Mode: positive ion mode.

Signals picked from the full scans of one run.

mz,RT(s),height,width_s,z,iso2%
493.131,302,4.8e1,4,-,-
565.158,302,3.8e1,4,-,-
570.312,302,3.6e1,3,-,-
802.217,302,3.0e1,4,-,-
661.182,302,8.1e1,3,-,-
209.155,302,6.0e1,3,-,-
371.203,302,3.8e1,3,-,-
701.181,303,5.7e1,4,-,-
128.953,303,3.9e1,13,-,-
561.162,303,4.9e1,3,-,-
589.192,304,5.7e1,2,1,-
596.285,304,2.9e1,6,-,-
341.137,304,2.4e1,3,-,-
689.203,305,3.9e1,4,-,-
599.133,306,3.6e1,3,-,-
307.105,306,6.7e1,4,-,-
478.115,306,4.3e1,3,-,-
289.090,306,2.6e1,4,-,-
552.258,307,5.2e1,5,-,-
127.038,307,4.4e1,3,-,-
163.062,307,3.6e1,3,-,-
177.054,307,2.1e1,4,-,-
463.149,307,3.6e1,4,-,-
838.398,307,3.1e1,2,3,-
177.058,307,2.2e1,6,-,-
317.033,308,8.0e1,4,-,-
787.204,308,8.5e1,5,-,-
596.181,308,4.8e1,3,-,-
186.961,308,2.8e1,20,-,-
569.192,309,5.0e1,4,-,-
824.149,309,3.2e1,4,-,-
793.198,310,5.6e1,4,1,-
588.323,311,3.6e1,2,-,-
804.231,311,2.4e1,4,-,-
799.180,311,5.4e1,3,1,-
141.958,312,3.1e1,4,-,-
771.721,312,2.0e1,5,-,-
503.190,313,7.8e1,2,-,-
315.232,313,4.0e1,3,-,-
520.201,313,3.1e1,3,-,-
